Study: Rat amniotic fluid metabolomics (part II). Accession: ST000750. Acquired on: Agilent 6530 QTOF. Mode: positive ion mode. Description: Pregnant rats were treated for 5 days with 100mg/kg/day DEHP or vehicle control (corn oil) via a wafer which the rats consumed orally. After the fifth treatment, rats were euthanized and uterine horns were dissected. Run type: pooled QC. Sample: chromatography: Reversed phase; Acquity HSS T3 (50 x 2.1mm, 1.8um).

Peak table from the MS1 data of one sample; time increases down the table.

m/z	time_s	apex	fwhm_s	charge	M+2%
282.204	1040	2.5e3	7	-	-
273.145	1041	6.1e3	5	1	-
233.154	1041	2.3e3	6	-	-
491.182	1042	2.1e3	5	1	-
158.052	1043	3.8e3	6	2	-
195.103	1043	8.9e3	6	-	-
149.060	1043	2.5e3	8	-	-
140.962	1045	2.2e3	3	-	-
277.180	1046	2.5e3	6	1	-
209.153	1046	2.3e3	5	-	-
153.573	1047	7.6e3	5	2	-
249.148	1047	5.9e3	4	-	-
140.988	1047	3.5e3	8	-	-
311.119	1047	2.4e3	5	-	-
227.164	1047	3.2e3	6	-	-
174.085	1047	2.1e3	5	2	-
290.270	1048	1.2e4	5	1	3
274.273	1048	2.8e3	6	-	-
255.161	1049	2.0e3	6	-	-
334.296	1051	2.0e3	5	-	-
129.027	1053	3.0e3	72	-	-
172.170	1054	7.5e3	5	1	-
249.181	1055	2.4e3	8	1	-
209.153	1056	2.0e3	5	-	-
296.220	1057	2.9e3	7	-	-
140.989	1058	3.6e3	4	-	-
373.235	1058	2.9e3	5	-	-
333.240	1059	4.9e3	6	1	-
168.984	1060	4.1e3	449	-	-
296.206	1061	2.2e3	4	-	-
295.191	1062	8.7e3	5	-	-
317.173	1062	5.4e3	5	1	-
273.182	1062	5.0e3	6	1	-
279.100	1062	2.6e3	4	1	-
187.586	1062	2.4e3	6	-	-
155.031	1062	2.0e3	8	-	-
237.149	1062	2.7e3	6	-	-
129.029	1063	2.5e3	5	-	-
269.173	1063	4.7e3	7	1	-
168.016	1066	2.9e3	101	-	-
140.962	1066	2.4e3	10	-	-
140.994	1067	3.7e3	11	-	-
207.138	1067	2.3e3	7	-	-
221.151	1070	2.1e3	7	-	-
221.153	1071	2.6e3	4	-	-
142.031	1073	2.7e3	5	-	-
409.259	1073	3.9e3	4	1	-
519.329	1074	1.0e4	5	1	-
479.337	1074	3.2e3	6	1	-
581.300	1074	2.5e3	5	-	-
170.991	1076	2.2e3	10	-	-
245.115	1076	7.5e3	4	1	-
140.991	1076	3.9e3	8	-	-
140.962	1077	2.5e3	6	-	-
235.167	1077	2.3e3	9	-	-
280.189	1078	7.5e3	5	1	-
168.026	1079	2.5e3	3	-	-
148.581	1079	2.2e3	6	-	-
129.127	1079	2.2e3	4	-	-
301.134	1080	4.7e3	5	1	-
660.167	1082	2.7e3	20	-	-
156.992	1084	2.3e3	29	-	-
139.969	1085	2.6e3	27	-	-
291.193	1085	2.2e3	5	1	-
140.992	1086	3.9e3	14	-	-
194.118	1088	3.8e3	138	-	-
140.994	1089	3.9e3	6	-	-
111.117	1090	3.5e3	5	1	-
301.134	1090	3.0e3	7	1	-
148.581	1090	2.1e3	6	-	-
199.170	1091	3.9e3	5	1	-
168.023	1091	2.2e3	3	-	-
651.221	1092	1.1e4	4	1	-
315.124	1092	1.1e4	5	1	-
177.039	1092	8.5e3	4	2	-
353.082	1092	3.1e3	5	-	-
105.034	1092	2.7e3	5	-	-
346.166	1092	2.3e3	5	-	-
399.077	1092	7.9e3	5	1	-
249.045	1092	3.6e3	5	-	-
332.150	1092	3.0e3	5	-	-
140.962	1093	2.3e3	10	-	-
519.331	1094	2.9e3	4	1	-
275.162	1095	3.5e3	5	1	-
214.918	1095	2.6e3	127	-	-
129.026	1098	3.3e3	52	-	-
646.187	1098	2.4e3	6	1	24
700.132	1099	2.1e3	5	1	16
684.165	1099	6.5e3	5	1	12
348.080	1099	3.7e3	5	2	-
347.221	1100	2.8e3	5	1	27
151.036	1100	2.8e3	178	-	-
614.170	1102	9.3e3	12	1	-
633.256	1103	5.7e3	5	1	-
273.113	1103	4.9e3	4	1	-
197.087	1103	3.0e3	5	-	-
291.113	1103	2.1e3	10	-	-
279.147	1103	2.1e3	3	-	-
295.111	1103	2.0e3	5	-	-
238.112	1104	1.1e4	5	-	-
285.105	1104	5.9e3	5	1	-
243.094	1104	3.3e3	7	-	-
284.117	1104	2.6e3	6	-	-
140.069	1104	2.4e3	50	-	-
279.142	1104	2.6e3	4	-	-
142.969	1106	5.1e3	11	-	-
140.990	1107	4.3e3	5	-	-
437.195	1107	8.5e3	5	1	-
269.134	1108	3.1e3	8	-	-
415.211	1108	2.1e3	4	-	-
139.970	1109	2.4e3	6	-	-
156.990	1109	2.3e3	24	-	-
142.029	1110	3.3e3	3	-	-
273.145	1110	5.5e3	4	1	-
186.987	1110	4.7e3	8	-	-
251.161	1112	2.1e3	6	-	-
214.918	1113	3.0e3	81	-	-
309.204	1114	2.0e3	14	-	-
519.329	1118	2.5e3	5	1	-
256.130	1118	2.7e3	5	-	-
140.962	1119	2.9e3	7	-	-
419.242	1119	3.5e3	6	1	-
370.201	1120	2.2e3	4	-	-
168.016	1120	2.6e3	76	-	-
129.027	1121	3.2e3	6	-	-
304.300	1121	2.9e3	7	1	-
582.249	1121	2.2e3	6	-	-
173.975	1121	2.1e3	50	-	-
583.255	1122	8.9e3	4	1	-
228.196	1122	4.3e3	6	1	-
241.179	1124	2.1e3	6	-	-
156.990	1124	2.3e3	5	-	-
142.970	1125	5.7e3	60	-	-
222.959	1125	2.0e3	22	-	-
198.186	1126	8.1e3	5	-	-
139.968	1126	2.4e3	5	-	-
315.157	1127	2.6e3	5	-	-
129.027	1127	3.2e3	12	-	-
143.031	1127	2.7e3	32	-	-
337.104	1127	2.1e3	4	-	-
351.189	1128	3.6e3	4	-	-
143.033	1128	2.4e3	10	-	-
156.991	1130	2.2e3	6	-	-
174.104	1131	2.8e3	5	-	-
351.241	1131	2.3e3	5	-	-
153.590	1132	4.8e3	5	2	-
145.087	1132	2.8e3	5	-	-
310.235	1132	1.1e4	7	-	-
223.205	1132	1.1e4	5	1	-
311.154	1132	1.0e4	5	1	-
144.585	1132	1.0e4	5	-	-
278.209	1132	6.4e3	7	-	-
135.116	1132	5.9e3	5	-	-
256.227	1132	4.2e3	4	-	-
311.229	1132	2.9e3	7	-	-
265.166	1132	2.5e3	5	-	-
279.207	1132	2.0e3	5	-	-
209.190	1133	1.0e4	5	-	-
153.127	1133	4.7e3	5	-	-
224.208	1133	2.1e3	4	-	-
337.104	1133	2.0e3	4	-	-
252.128	1135	3.0e3	17	-	-
461.328	1136	2.6e3	5	-	-
519.331	1136	1.1e4	5	1	9
479.337	1136	6.7e3	5	1	-
581.300	1137	7.3e3	4	1	12
319.197	1137	3.6e3	2	-	-
315.158	1138	2.3e3	5	-	-
265.179	1138	5.0e3	7	-	-
97.971	1139	4.6e3	12	-	-
347.184	1142	2.2e3	8	1	-
140.962	1143	2.8e3	17	-	-
365.277	1144	5.0e3	5	1	-
343.295	1145	8.4e3	5	1	-
243.135	1145	2.6e3	13	-	-
630.192	1145	2.3e3	5	1	-
337.234	1146	2.1e3	30	-	-
153.591	1147	6.8e3	5	2	-
153.127	1147	5.3e3	5	-	-
97.982	1147	4.6e3	3	-	-
265.168	1147	3.4e3	5	-	-
174.104	1147	2.9e3	5	2	-
223.205	1148	1.1e4	5	1	-
135.117	1148	7.3e3	4	1	-
124.073	1148	2.1e3	5	-	-
145.087	1148	2.9e3	7	-	-
337.107	1152	2.3e3	73	-	-
128.987	1153	8.4e3	518	-	-
233.189	1153	3.8e3	5	-	-
129.027	1153	3.5e3	30	-	-
299.163	1155	4.0e3	4	-	-
142.030	1158	3.1e3	11	-	-
273.183	1159	7.4e3	7	1	-
139.971	1159	2.3e3	47	-	-
293.208	1162	4.4e3	5	-	-
143.033	1162	2.5e3	10	-	-
113.964	1162	4.9e3	478	-	-
156.993	1162	2.1e3	5	-	-
235.167	1163	2.3e3	9	-	-
309.207	1163	7.0e3	5	1	-
194.593	1164	2.4e3	5	-	-
86.960	1165	2.2e3	116	-	-
512.336	1167	4.3e3	5	-	-
275.645	1167	3.7e3	5	2	-
140.962	1168	2.7e3	9	-	-
726.590	1169	2.8e3	6	-	-
726.785	1170	2.8e3	7	-	-
726.583	1170	2.8e3	6	-	-
151.038	1170	2.4e3	5	-	-
97.970	1170	4.4e3	155	-	-
726.987	1170	2.8e3	7	-	-
156.991	1171	2.8e3	65	-	-
319.223	1171	2.3e3	22	-	-
251.199	1172	6.9e3	5	-	-
289.179	1173	5.1e3	3	1	-
606.331	1173	9.3e3	5	1	9
267.192	1173	3.3e3	6	-	-
597.330	1173	2.1e3	4	1	-
293.208	1174	3.7e3	5	-	-
140.069	1174	2.4e3	156	-	-
325.204	1175	2.3e3	7	-	-
384.216	1175	2.2e3	5	-	-
143.028	1176	2.1e3	4	-	-
168.014	1176	2.5e3	6	-	-
583.255	1177	9.9e3	6	1	10
178.581	1177	2.7e3	4	-	-
142.032	1177	2.7e3	6	-	-
582.246	1177	2.1e3	5	-	-
142.970	1178	5.2e3	10	-	-
613.266	1178	4.1e3	6	1	15
185.589	1178	3.7e3	5	2	-
393.161	1178	2.5e3	5	-	-
332.332	1178	3.2e3	5	1	-
194.595	1178	2.5e3	5	-	-
479.336	1180	3.4e3	5	1	-
501.319	1180	3.3e3	5	1	-
140.961	1180	2.9e3	9	-	-
139.973	1182	2.1e3	13	-	-
325.201	1182	3.6e3	9	1	-
178.092	1183	6.7e3	4	-	-
249.182	1183	2.0e3	12	-	-
349.061	1184	3.2e3	4	-	-
143.031	1184	2.7e3	27	-	-
258.279	1185	6.0e3	6	1	-
144.984	1188	3.5e3	232	-	-
253.177	1188	2.5e3	3	-	-
358.169	1190	3.7e3	5	-	-
296.222	1190	2.7e3	6	-	-
363.150	1190	3.9e3	5	-	-
317.146	1190	3.3e3	6	-	-
159.070	1190	2.5e3	3	-	-
389.268	1190	2.3e3	4	1	33
57.071	1191	2.0e3	5	-	-
299.122	1192	4.4e3	4	1	-
252.128	1192	1.1e4	5	-	-
257.108	1192	3.1e3	4	-	-
301.177	1193	9.9e3	5	2	-
211.101	1193	3.1e3	5	-	-
691.445	1193	5.7e3	4	1	18
519.309	1193	4.1e3	5	1	-
612.292	1193	3.7e3	5	-	-
774.490	1193	2.6e3	4	2	-
569.300	1193	2.6e3	5	-	-
512.397	1193	2.6e3	4	-	-
597.331	1194	9.7e3	5	1	18
463.342	1194	7.6e3	5	1	-
520.839	1194	7.6e3	4	2	-
445.332	1194	7.6e3	4	1	8
624.317	1194	5.1e3	5	1	-
598.325	1194	4.8e3	6	1	-
961.697	1194	4.5e3	4	1	-
622.304	1194	4.4e3	5	-	-
526.411	1194	3.5e3	3	1	-
740.495	1194	2.3e3	3	2	-
561.294	1194	2.3e3	6	1	-
581.275	1194	2.0e3	5	1	-
565.804	1194	3.3e3	5	-	-
335.223	1194	2.4e3	20	1	-
596.303	1194	2.0e3	5	-	-
281.192	1194	2.0e3	5	-	-
321.236	1196	2.0e3	4	-	-
110.009	1198	7.4e3	812	-	-
355.258	1198	2.8e3	5	-	-
332.332	1200	4.9e3	6	1	-
328.143	1200	2.6e3	5	2	-
143.030	1201	2.8e3	113	-	-
168.016	1201	2.5e3	29	-	-
655.278	1201	2.1e3	6	-	-
194.118	1203	3.5e3	66	-	-
142.032	1203	2.9e3	13	-	-
228.589	1205	7.7e3	4	2	-
271.167	1205	3.1e3	5	-	-
208.076	1205	3.0e3	5	-	-
415.148	1205	2.5e3	4	1	-
246.006	1205	2.4e3	5	-	-
149.022	1206	4.2e3	5	-	-
302.143	1206	3.9e3	5	-	-
185.099	1206	2.6e3	5	-	-
279.164	1206	4.3e3	2	1	-
285.148	1206	3.3e3	5	-	-
71.087	1206	2.0e3	6	-	-
358.135	1207	2.8e3	4	-	-
757.355	1208	3.1e3	5	1	17
337.105	1209	2.0e3	28	-	-
310.235	1210	3.0e3	5	-	-
142.973	1211	4.5e3	10	-	-
140.962	1211	3.1e3	3	-	-
168.016	1211	2.8e3	94	-	-
142.030	1211	2.8e3	13	-	-
395.364	1216	9.0e3	4	1	-
417.346	1217	7.1e3	4	1	-
200.025	1217	2.8e3	330	-	-
129.026	1217	3.6e3	5	-	-
266.209	1218	3.5e3	4	-	-
255.196	1219	3.4e3	5	-	-
142.972	1220	4.6e3	9	-	-
129.027	1222	3.5e3	68	-	-
332.331	1223	5.6e3	7	1	-
200.201	1223	4.4e3	5	1	-
222.183	1223	2.1e3	5	-	-
289.178	1224	3.3e3	7	-	-
140.962	1227	2.8e3	14	-	-
142.975	1228	3.9e3	10	-	-
398.326	1229	2.1e3	7	-	-
191.054	1230	3.2e3	7	2	-
163.075	1230	1.2e4	7	1	-
343.158	1230	3.2e3	10	1	-
211.568	1231	4.6e3	7	2	-
427.107	1231	2.0e3	10	-	-
140.961	1233	3.4e3	5	-	-
139.974	1233	2.0e3	17	-	-
282.278	1234	3.5e3	5	-	-
322.270	1234	2.8e3	4	-	-
173.969	1234	2.0e3	12	-	-
142.976	1234	4.1e3	13	-	-
142.031	1235	2.7e3	22	-	-
267.177	1236	4.7e3	4	1	-
337.105	1239	2.2e3	27	-	-
273.184	1240	2.1e3	6	1	-
173.971	1240	2.0e3	4	-	-
149.023	1241	1.0e4	5	-	-
57.071	1241	6.3e3	4	-	-
579.293	1241	6.1e3	4	1	-
200.083	1241	4.6e3	4	2	-
324.219	1241	2.6e3	4	-	-
363.113	1241	4.9e3	5	-	-
249.183	1241	3.2e3	6	-	-
156.988	1242	2.5e3	5	-	-
267.175	1244	5.7e3	4	-	-
351.108	1245	2.2e3	3	-	-
91.054	1245	3.5e3	5	-	-
313.145	1246	6.8e3	5	1	16
156.989	1246	3.0e3	54	-	-
269.210	1249	4.3e3	19	-	-
324.225	1250	2.7e3	6	-	-
579.293	1251	9.9e3	3	1	-
179.571	1251	7.2e3	4	-	-
363.112	1251	5.8e3	5	1	-
200.083	1251	5.7e3	5	2	-
583.255	1251	3.2e3	5	1	-
317.115	1251	2.3e3	2	-	-
261.045	1251	2.2e3	5	-	-
302.069	1251	3.4e3	5	-	-
142.976	1255	3.9e3	11	-	-
683.318	1257	3.5e3	5	1	-
235.167	1257	2.1e3	16	-	-
302.305	1259	7.1e3	5	1	-
311.220	1259	2.3e3	6	-	-
378.241	1261	4.5e3	11	1	-
295.181	1262	5.3e3	3	-	-
273.186	1262	2.0e3	4	-	-
424.342	1263	2.4e3	5	-	-
339.247	1264	2.2e3	14	-	-
301.143	1264	2.1e3	12	-	-
343.332	1264	2.7e3	4	-	-
266.146	1265	2.8e3	4	-	-
389.195	1266	4.9e3	4	1	-
448.344	1266	2.7e3	4	-	-
505.273	1267	2.6e3	4	1	-
175.604	1268	2.2e3	7	2	-
341.352	1268	2.4e3	6	-	-
337.105	1268	2.1e3	9	-	-
253.213	1269	3.5e3	7	1	-
291.193	1269	3.0e3	7	-	-
323.247	1269	2.3e3	8	-	-
265.180	1270	2.0e3	8	-	-
142.028	1271	2.4e3	6	-	-
339.250	1272	4.1e3	7	-	-
357.348	1272	2.9e3	4	1	-
269.210	1272	9.7e3	4	1	-
286.311	1273	2.4e3	5	1	-
241.216	1273	2.4e3	6	-	-
402.358	1273	6.0e3	4	1	-
297.212	1273	2.1e3	2	-	-
309.230	1274	2.4e3	6	1	-
295.217	1274	2.8e3	3	-	-
393.309	1275	8.3e3	4	-	-
371.327	1275	8.3e3	4	-	-
353.239	1275	2.8e3	3	-	-
152.947	1276	2.6e3	90	-	-
